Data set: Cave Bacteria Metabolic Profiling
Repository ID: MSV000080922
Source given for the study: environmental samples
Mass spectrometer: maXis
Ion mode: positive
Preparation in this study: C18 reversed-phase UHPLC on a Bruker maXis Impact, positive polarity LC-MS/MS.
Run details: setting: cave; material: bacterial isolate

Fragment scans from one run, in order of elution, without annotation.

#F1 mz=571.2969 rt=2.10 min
<pre>
- 230.1129 = 1000
- 187.1070 = 524
- 215.1380 = 415
- 268.0913 = 295
- 243.1337 = 207
- 286.1019 = 151
- 213.0879 = 105
- 244.1311 = 95
- 197.1284 = 91
- 428.2122 = 90
- 245.1279 = 90
- 231.1167 = 83
- 331.1591 = 82
- 185.0564 = 66
</pre>

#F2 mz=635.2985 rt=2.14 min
<pre>
- 341.1808 = 1000
- 244.1288 = 659
- 215.1373 = 395
- 136.0743 = 340
- 245.1269 = 236
- 292.1278 = 234
- 392.1631 = 219
- 181.0967 = 206
- 245.0968 = 191
- 267.1162 = 185
- 342.1822 = 172
- 328.1617 = 167
- 147.0763 = 167
- 203.1098 = 152
</pre>

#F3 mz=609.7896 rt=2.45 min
<pre>
- 215.1392 = 1000
- 244.1653 = 289
- 217.1338 = 156
- 216.1427 = 113
- 277.0854 = 106
- 488.2862 = 96
- 196.0614 = 79
- 213.0868 = 72
- 169.1341 = 64
- 259.0739 = 59
- 244.1313 = 50
- 167.0818 = 49
- 195.0755 = 48
- 226.1544 = 47
</pre>

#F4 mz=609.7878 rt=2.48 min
<pre>
- 215.1390 = 1000
- 244.1649 = 389
- 217.1327 = 183
- 196.0599 = 134
- 216.1419 = 121
- 129.1026 = 118
- 244.1292 = 113
- 488.2854 = 100
- 277.0851 = 98
- 259.0756 = 92
- 169.1337 = 78
- 229.1182 = 76
- 167.0816 = 73
- 147.1121 = 72
</pre>

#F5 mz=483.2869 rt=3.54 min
<pre>
- 215.1395 = 1000
- 183.1492 = 387
- 211.1441 = 268
- 308.1971 = 171
- 409.2405 = 138
- 216.1415 = 130
- 391.2329 = 117
- 126.0553 = 90
- 195.1122 = 89
- 312.1909 = 85
- 294.1814 = 83
- 86.0965 = 81
- 98.0606 = 78
- 167.1182 = 77
</pre>

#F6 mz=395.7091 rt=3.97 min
<pre>
- 136.0755 = 1000
- 217.1340 = 825
- 245.1278 = 669
- 120.0803 = 524
- 233.1290 = 478
- 261.1229 = 425
- 302.1526 = 352
- 110.0722 = 323
- 155.0826 = 307
- 229.1540 = 296
- 116.0702 = 249
- 223.1545 = 218
- 252.1490 = 213
- 218.1361 = 205
</pre>

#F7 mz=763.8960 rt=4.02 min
<pre>
- 244.1286 = 1000
- 245.1293 = 194
- 147.0763 = 177
- 326.2065 = 146
- 337.2210 = 129
- 656.3231 = 127
- 365.2155 = 114
- 230.1118 = 106
- 229.1538 = 101
- 183.1494 = 96
- 217.1321 = 85
- 227.1017 = 83
- 263.1378 = 72
- 211.1435 = 71
</pre>

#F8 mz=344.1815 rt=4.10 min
<pre>
- 110.0719 = 1000
- 129.1028 = 239
- 111.0750 = 215
- 130.0874 = 177
- 84.0832 = 166
- 184.1108 = 143
- 167.1142 = 136
- 136.0747 = 113
- 205.0960 = 109
- 185.0681 = 105
- 217.1341 = 105
- 233.1376 = 95
- 113.0743 = 94
- 240.1322 = 88
</pre>

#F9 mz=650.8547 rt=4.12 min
<pre>
- 230.1153 = 1000
- 201.1246 = 468
- 337.2256 = 322
- 183.1508 = 242
- 173.1301 = 216
- 365.2208 = 176
- 155.0829 = 167
- 300.1940 = 164
- 213.0884 = 155
- 211.1462 = 146
- 217.1352 = 144
- 245.1296 = 135
- 252.1373 = 126
- 231.1178 = 114
</pre>

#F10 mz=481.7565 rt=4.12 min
<pre>
- 120.0820 = 1000
- 227.1048 = 580
- 217.1349 = 421
- 245.1300 = 314
- 326.1729 = 264
- 199.1091 = 248
- 223.1102 = 178
- 121.0838 = 116
- 471.2288 = 108
- 218.1389 = 107
- 228.1064 = 99
- 102.0557 = 97
- 143.1189 = 96
- 298.1795 = 90
</pre>

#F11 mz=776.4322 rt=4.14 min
<pre>
- 245.1161 = 1000
- 583.3293 = 270
- 230.1162 = 218
- 296.1991 = 171
- 725.4248 = 149
- 246.1189 = 124
- 197.1313 = 120
- 331.1645 = 117
- 342.1847 = 105
- 584.3314 = 90
- 455.2697 = 90
- 626.3536 = 85
- 395.2678 = 84
- 707.4153 = 78
</pre>

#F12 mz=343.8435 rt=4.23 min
<pre>
- 110.0710 = 1000
- 84.0818 = 274
- 167.0613 = 222
- 130.0883 = 220
- 129.1009 = 204
- 147.1134 = 180
- 93.0439 = 176
- 342.1913 = 158
- 185.0697 = 154
- 120.0814 = 148
- 153.1032 = 132
- 213.0842 = 132
- 217.1307 = 119
- 244.1676 = 119
</pre>

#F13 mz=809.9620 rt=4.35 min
<pre>
- 360.1910 = 1000
- 263.1384 = 420
- 361.1940 = 241
- 200.1383 = 93
- 264.1410 = 81
- 638.3469 = 80
- 197.1275 = 65
- 229.1532 = 63
- 211.1446 = 55
- 308.1969 = 53
- 169.1318 = 46
- 362.1985 = 46
- 459.2581 = 41
</pre>

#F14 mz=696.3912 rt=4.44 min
<pre>
- 245.1135 = 1000
- 200.1393 = 379
- 583.3210 = 349
- 342.1791 = 230
- 455.2650 = 166
- 638.3465 = 164
- 120.0807 = 132
- 584.3239 = 122
- 246.1174 = 122
- 195.1124 = 88
- 228.1339 = 84
- 217.1326 = 81
- 427.2681 = 76
- 155.1183 = 74
</pre>

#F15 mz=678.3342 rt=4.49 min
<pre>
- 325.1398 = 1000
- 183.1489 = 598
- 211.1435 = 570
- 353.1344 = 511
- 326.2056 = 267
- 258.0618 = 155
- 326.1433 = 154
- 229.1553 = 146
- 450.1884 = 112
- 354.1384 = 104
- 212.1486 = 86
- 116.0702 = 69
- 563.2710 = 68
- 327.2098 = 67
</pre>

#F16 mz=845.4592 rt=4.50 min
<pre>
- 843.3993 = 1000
- 245.1124 = 379
- 229.1523 = 83
- 583.3226 = 82
- 638.3436 = 74
- 246.1149 = 74
- 342.1814 = 64
- 340.1611 = 61
- 827.4249 = 52
- 771.4175 = 52
- 197.1299 = 50
- 584.3214 = 47
- 653.3615 = 47
- 296.1951 = 47
</pre>

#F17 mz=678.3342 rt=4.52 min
<pre>
- 325.1401 = 1000
- 183.1490 = 577
- 211.1440 = 558
- 353.1349 = 457
- 326.2065 = 239
- 326.1440 = 190
- 258.0616 = 166
- 116.0706 = 113
- 354.1393 = 108
- 229.1549 = 107
- 450.1875 = 93
- 212.1469 = 82
- 184.1523 = 78
- 240.0507 = 78
</pre>

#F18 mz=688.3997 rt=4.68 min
<pre>
- 183.1485 = 1000
- 211.1428 = 937
- 229.1548 = 559
- 363.2015 = 552
- 250.1191 = 542
- 326.2081 = 541
- 688.3992 = 334
- 344.1802 = 313
- 116.0708 = 308
- 460.2568 = 308
- 110.0695 = 300
- 222.1243 = 287
- 583.3195 = 281
- 342.1771 = 276
</pre>

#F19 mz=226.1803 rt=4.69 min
<pre>
- 167.0587 = 1000
- 185.0718 = 558
- 179.0612 = 240
- 181.0768 = 226
- 140.0482 = 215
- 84.0843 = 183
- 182.0818 = 135
- 130.0851 = 125
- 195.0535 = 121
- 95.0812 = 114
- 110.0985 = 112
- 113.0907 = 112
- 95.0637 = 111
- 166.0495 = 111
</pre>

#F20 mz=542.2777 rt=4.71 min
<pre>
- 136.0760 = 1000
- 213.0856 = 719
- 266.1299 = 702
- 337.2210 = 646
- 217.1343 = 573
- 229.1576 = 546
- 284.1588 = 542
- 155.0807 = 507
- 120.0793 = 475
- 183.1463 = 467
- 312.1550 = 422
- 245.1266 = 389
- 475.2152 = 373
- 261.1215 = 333
</pre>

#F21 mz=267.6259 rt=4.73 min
<pre>
- 167.0604 = 1000
- 185.0700 = 641
- 110.0714 = 501
- 140.0493 = 296
- 168.0623 = 190
- 195.0547 = 133
- 212.0782 = 102
- 141.0531 = 94
- 213.0680 = 86
- 186.0761 = 83
- 194.0699 = 80
- 178.1333 = 74
- 120.0806 = 71
- 209.1044 = 67
</pre>

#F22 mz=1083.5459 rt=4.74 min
<pre>
- 1083.5507 = 1000
- 344.1802 = 332
- 337.2237 = 290
- 473.2728 = 261
- 1055.5453 = 243
- 365.2166 = 235
- 230.1077 = 225
- 583.3233 = 225
- 229.1532 = 185
- 244.1281 = 185
- 676.3585 = 185
- 610.3444 = 158
- 360.1876 = 156
- 1025.5557 = 148
</pre>

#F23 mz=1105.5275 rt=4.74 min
<pre>
- 1105.5304 = 1000
- 344.1812 = 308
- 926.4964 = 233
- 583.3212 = 216
- 584.3246 = 171
- 927.5026 = 157
- 244.1301 = 135
- 326.2079 = 134
- 229.1568 = 123
- 211.1470 = 120
- 515.2629 = 114
- 1085.5723 = 113
- 227.1050 = 109
- 455.2709 = 109
</pre>

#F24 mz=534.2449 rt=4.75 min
<pre>
- 280.1438 = 1000
- 281.1465 = 306
- 308.1382 = 256
- 110.0717 = 254
- 120.0780 = 169
- 229.1563 = 160
- 136.0755 = 119
- 116.0698 = 102
- 262.1345 = 101
- 213.0652 = 98
- 227.1142 = 94
- 183.1454 = 92
- 217.0825 = 91
- 228.1227 = 85
</pre>

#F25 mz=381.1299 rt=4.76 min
<pre>
- 381.1318 = 1000
- 167.0595 = 188
- 290.1445 = 141
- 192.1381 = 123
- 185.0678 = 109
- 181.0732 = 103
- 280.1460 = 100
- 264.0807 = 98
- 140.0744 = 97
- 197.1321 = 93
- 240.0619 = 92
- 120.0815 = 90
- 263.0932 = 89
- 80.0509 = 88
</pre>

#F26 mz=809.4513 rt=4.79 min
<pre>
- 244.1281 = 1000
- 548.3200 = 411
- 791.4407 = 336
- 792.4417 = 235
- 324.2058 = 231
- 352.1996 = 203
- 293.1865 = 149
- 440.2479 = 139
- 549.3235 = 132
- 245.1307 = 122
- 227.1030 = 121
- 147.0768 = 104
- 520.3265 = 94
- 169.1331 = 86
</pre>

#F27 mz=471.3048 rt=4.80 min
<pre>
- 102.0910 = 1000
- 123.1150 = 491
- 471.3008 = 368
- 110.0705 = 288
- 175.1125 = 189
- 116.0702 = 185
- 103.0922 = 183
- 128.1069 = 172
- 129.1010 = 167
- 252.0750 = 165
- 210.0818 = 156
- 215.1449 = 156
- 120.0818 = 152
- 269.1219 = 152
</pre>

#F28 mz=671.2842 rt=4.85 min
<pre>
- 252.0774 = 1000
- 278.0906 = 580
- 296.1028 = 542
- 229.1557 = 377
- 425.1263 = 307
- 268.1079 = 247
- 443.1345 = 222
- 230.1579 = 193
- 250.0973 = 162
- 253.0834 = 148
- 183.1485 = 142
- 279.0950 = 137
- 215.1375 = 133
- 426.1275 = 130
</pre>

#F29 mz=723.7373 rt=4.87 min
<pre>
- 229.1518 = 1000
- 583.3174 = 800
- 227.0997 = 599
- 199.1094 = 584
- 289.1271 = 494
- 344.1823 = 430
- 326.2083 = 376
- 386.1812 = 356
- 211.1460 = 350
- 584.3230 = 346
- 261.1317 = 340
- 229.1172 = 315
- 337.2216 = 307
- 373.1719 = 296
</pre>

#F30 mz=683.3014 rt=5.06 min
<pre>
- 324.0950 = 1000
- 296.1017 = 476
- 325.1004 = 374
- 229.1552 = 195
- 622.0182 = 175
- 218.1340 = 173
- 120.0825 = 172
- 118.0890 = 161
- 244.1235 = 142
- 261.1172 = 142
- 308.1406 = 137
- 283.1363 = 124
- 485.6884 = 124
- 244.1660 = 122
</pre>

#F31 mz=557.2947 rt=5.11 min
<pre>
- 263.1392 = 1000
- 360.1915 = 737
- 280.1418 = 719
- 129.1007 = 339
- 244.1638 = 299
- 235.1198 = 250
- 361.1842 = 248
- 110.0682 = 245
- 120.0824 = 216
- 136.0769 = 210
- 428.8644 = 207
- 213.0742 = 199
- 295.1615 = 196
- 292.1013 = 188
</pre>

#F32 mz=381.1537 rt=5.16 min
<pre>
- 105.0336 = 1000
- 381.1526 = 371
- 146.0340 = 362
- 231.1242 = 281
- 280.1423 = 169
- 163.0627 = 129
- 110.0689 = 103
- 212.0785 = 94
- 281.1470 = 92
- 185.0705 = 89
- 186.0988 = 88
- 84.0819 = 87
- 130.0864 = 65
- 214.1010 = 65
</pre>

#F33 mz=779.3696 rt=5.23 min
<pre>
- 308.1379 = 1000
- 280.1426 = 499
- 309.1426 = 195
- 472.2359 = 145
- 281.1467 = 115
- 226.1196 = 108
- 355.1610 = 65
- 473.2405 = 58
- 455.2115 = 46
- 357.1788 = 45
</pre>

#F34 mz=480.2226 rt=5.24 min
<pre>
- 266.1279 = 1000
- 267.1307 = 171
- 248.1169 = 107
- 185.0718 = 98
- 238.0962 = 93
- 213.0656 = 85
- 187.1078 = 84
- 294.1227 = 72
- 229.1565 = 55
- 195.0553 = 47
- 167.0569 = 46
- 129.1036 = 43
- 116.0689 = 42
</pre>

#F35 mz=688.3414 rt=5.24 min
<pre>
- 335.1491 = 1000
- 211.1435 = 417
- 363.1445 = 403
- 183.1500 = 332
- 326.2044 = 321
- 336.1516 = 244
- 364.1454 = 214
- 116.0704 = 165
- 460.1944 = 149
- 229.1548 = 119
- 184.1520 = 117
- 212.1496 = 114
- 327.2053 = 86
- 291.2085 = 78
</pre>

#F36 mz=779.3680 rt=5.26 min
<pre>
- 308.1382 = 1000
- 280.1433 = 716
- 309.1405 = 280
- 281.1467 = 192
- 472.2392 = 182
- 226.1189 = 107
- 310.1463 = 75
- 473.2395 = 64
- 357.1740 = 53
- 355.1600 = 45
- 198.1226 = 43
- 282.1489 = 41
- 185.0707 = 41
</pre>

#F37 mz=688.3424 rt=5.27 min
<pre>
- 335.1478 = 1000
- 183.1490 = 512
- 363.1416 = 438
- 211.1445 = 425
- 336.1478 = 247
- 326.2058 = 201
- 460.1952 = 133
- 337.1494 = 102
- 268.0678 = 101
- 229.1532 = 87
- 364.1414 = 82
- 110.0723 = 76
- 116.0707 = 76
- 327.2025 = 64
</pre>

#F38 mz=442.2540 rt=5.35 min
<pre>
- 155.0106 = 1000
- 117.0545 = 648
- 173.0188 = 389
- 86.0974 = 309
- 209.1894 = 302
- 269.1015 = 260
- 98.9836 = 221
- 133.0621 = 221
- 305.1222 = 214
- 229.1490 = 188
- 257.1177 = 179
- 301.2303 = 173
- 110.0723 = 164
- 341.2363 = 158
</pre>

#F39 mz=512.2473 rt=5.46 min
<pre>
- 280.1436 = 1000
- 308.1380 = 213
- 281.1471 = 203
- 213.0693 = 71
- 195.0553 = 67
- 212.0818 = 65
- 185.0693 = 49
- 309.1406 = 48
</pre>

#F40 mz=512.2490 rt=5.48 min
<pre>
- 280.1431 = 1000
- 308.1386 = 371
- 281.1446 = 213
- 212.0835 = 146
- 213.0635 = 121
- 244.1628 = 93
- 136.0735 = 75
- 266.1279 = 75
- 314.1319 = 73
- 129.1016 = 68
- 195.0581 = 65
- 309.1425 = 65
- 185.0744 = 64
- 224.0760 = 64
</pre>

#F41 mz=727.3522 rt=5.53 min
<pre>
- 374.1596 = 1000
- 211.1439 = 652
- 183.1476 = 610
- 402.1557 = 565
- 326.2061 = 377
- 375.1617 = 339
- 499.2068 = 239
- 229.1521 = 216
- 184.1474 = 174
- 116.0712 = 142
- 212.1437 = 141
- 327.2079 = 132
- 307.0795 = 90
- 403.1588 = 86
</pre>

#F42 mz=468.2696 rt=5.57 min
<pre>
- 155.0109 = 1000
- 173.0198 = 493
- 117.0547 = 483
- 235.2044 = 432
- 197.0216 = 335
- 327.2468 = 327
- 98.9830 = 274
- 309.2386 = 209
- 110.0693 = 201
- 380.2025 = 196
- 217.1985 = 188
- 295.1020 = 181
- 279.2514 = 163
- 167.9720 = 158
</pre>

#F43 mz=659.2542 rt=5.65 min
<pre>
- 349.0052 = 1000
- 311.2565 = 521
- 269.0409 = 152
- 602.0241 = 126
- 245.1119 = 114
- 176.9918 = 107
- 274.9667 = 97
- 251.0319 = 93
- 350.0165 = 93
- 244.1320 = 89
- 505.2440 = 86
- 351.0107 = 80
- 123.1160 = 78
- 312.2658 = 76
</pre>

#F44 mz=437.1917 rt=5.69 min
<pre>
- 437.1943 = 1000
- 103.0518 = 200
- 97.0783 = 153
- 110.0764 = 147
- 230.9448 = 147
- 394.1390 = 146
- 429.2066 = 142
- 209.1069 = 137
- 242.1794 = 135
- 253.1207 = 130
- 130.0663 = 128
- 297.1237 = 128
- 255.0916 = 126
- 421.2165 = 124
</pre>

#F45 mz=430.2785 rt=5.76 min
<pre>
- 133.0652 = 1000
- 105.0686 = 223
- 134.0700 = 116
- 107.0831 = 104
- 123.1138 = 94
- 119.0848 = 90
- 297.1330 = 78
- 151.0728 = 73
- 161.9867 = 72
- 102.0590 = 71
- 127.0441 = 69
- 84.0787 = 67
- 236.1257 = 67
- 110.0725 = 62
</pre>

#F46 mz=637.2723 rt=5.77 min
<pre>
- 311.2571 = 1000
- 155.0101 = 342
- 312.2595 = 302
- 234.9763 = 68
- 291.0031 = 52
- 229.0461 = 51
- 211.0358 = 50
- 173.0197 = 43
</pre>

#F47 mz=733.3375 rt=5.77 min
<pre>
- 311.2575 = 1000
- 312.2599 = 297
- 155.0108 = 211
- 237.2209 = 206
- 391.2263 = 166
- 127.0388 = 69
- 499.2402 = 68
- 173.0196 = 57
- 281.0416 = 54
- 517.2592 = 49
- 299.0575 = 49
- 345.2378 = 48
- 392.2232 = 47
- 238.2234 = 46
</pre>

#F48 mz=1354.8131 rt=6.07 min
<pre>
- 452.2766 = 1000
- 311.2578 = 250
- 453.2799 = 233
- 434.2648 = 130
- 312.2607 = 48
- 903.5432 = 41
</pre>

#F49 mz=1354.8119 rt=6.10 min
<pre>
- 452.2758 = 1000
- 311.2574 = 297
- 453.2799 = 263
- 434.2645 = 174
- 312.2612 = 72
- 435.2670 = 51
- 903.5396 = 50
- 454.2823 = 47
</pre>

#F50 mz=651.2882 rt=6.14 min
<pre>
- 325.2734 = 1000
- 326.2733 = 388
- 155.0092 = 242
- 337.1035 = 99
- 437.1995 = 81
- 234.9776 = 77
- 290.9984 = 72
- 247.0596 = 66
- 325.3205 = 59
- 211.0364 = 57
- 622.0368 = 54
- 171.1131 = 49
- 447.1920 = 49
- 461.2721 = 49
</pre>

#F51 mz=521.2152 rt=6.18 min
<pre>
- 447.1807 = 1000
- 429.1720 = 816
- 519.3455 = 500
- 242.2108 = 487
- 154.9403 = 459
- 256.2284 = 454
- 448.1810 = 449
- 243.2115 = 443
- 228.9759 = 400
- 192.9568 = 389
- 270.2048 = 384
- 311.1846 = 378
- 294.1776 = 319
- 329.0681 = 292
</pre>

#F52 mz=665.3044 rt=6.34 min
<pre>
- 339.2884 = 1000
- 340.2917 = 315
- 155.0101 = 256
- 622.0283 = 195
- 229.0478 = 128
- 234.9773 = 79
- 297.1508 = 69
- 98.9835 = 66
- 211.0381 = 58
- 164.1470 = 53
- 173.0195 = 52
- 291.0006 = 50
- 111.1134 = 48
- 247.0581 = 48
</pre>

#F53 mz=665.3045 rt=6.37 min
<pre>
- 339.2901 = 1000
- 155.0118 = 302
- 340.2924 = 268
- 622.0212 = 165
- 341.2910 = 142
- 229.0460 = 132
- 211.0384 = 105
- 475.2682 = 93
- 367.1900 = 81
- 634.6567 = 76
- 86.0938 = 72
- 124.0752 = 71
- 151.1517 = 69
- 157.9794 = 69
</pre>

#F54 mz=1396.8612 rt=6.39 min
<pre>
- 466.2932 = 1000
- 325.2731 = 232
- 467.2954 = 214
- 448.2817 = 117
- 931.5775 = 54
- 326.2758 = 48
</pre>

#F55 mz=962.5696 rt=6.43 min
<pre>
- 325.2728 = 1000
- 466.2917 = 671
- 326.2763 = 240
- 448.2809 = 226
- 467.2924 = 155
- 405.2393 = 88
- 216.0609 = 81
- 294.2787 = 65
- 449.2864 = 53
- 155.0112 = 52
- 251.2360 = 41
</pre>

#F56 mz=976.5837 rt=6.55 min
<pre>
- 339.2878 = 1000
- 340.2924 = 273
- 480.3051 = 193
- 325.2714 = 134
- 326.2747 = 76
- 519.2612 = 56
- 481.3125 = 49
- 341.2964 = 43
</pre>

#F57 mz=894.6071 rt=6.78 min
<pre>
- 341.2177 = 1000
- 894.6042 = 532
- 342.2180 = 315
- 441.3095 = 206
- 244.1696 = 190
- 370.2729 = 180
- 555.2619 = 104
- 213.1239 = 101
- 254.1621 = 86
- 343.2266 = 84
- 233.1247 = 79
- 87.1019 = 72
- 652.1006 = 67
- 588.8098 = 62
</pre>

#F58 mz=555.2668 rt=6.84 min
<pre>
- 198.9744 = 1000
- 463.2166 = 790
- 555.2693 = 451
- 464.2193 = 344
- 340.2920 = 160
- 199.9766 = 138
- 105.0356 = 135
- 337.1459 = 129
- 293.1870 = 127
- 473.3357 = 125
- 87.0555 = 121
- 214.9761 = 121
- 308.0841 = 119
- 177.1017 = 117
</pre>

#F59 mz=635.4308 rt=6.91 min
<pre>
- 635.4302 = 1000
- 495.3667 = 116
- 365.1304 = 64
- 217.1206 = 51
- 235.1138 = 43
- 272.1064 = 40
- 337.1983 = 40
- 496.3663 = 38
- 278.0603 = 36
- 486.0479 = 36
- 427.2032 = 35
- 339.2222 = 34
- 121.0647 = 33
- 397.7104 = 33
</pre>

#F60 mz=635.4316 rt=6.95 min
<pre>
- 635.4321 = 1000
- 495.3583 = 156
- 365.1335 = 103
- 333.2776 = 102
- 167.1503 = 84
- 267.1228 = 67
- 401.8719 = 67
- 366.1403 = 66
- 443.1883 = 65
- 165.1033 = 62
- 324.2302 = 62
- 496.3701 = 62
- 171.0956 = 62
- 218.0737 = 62
</pre>
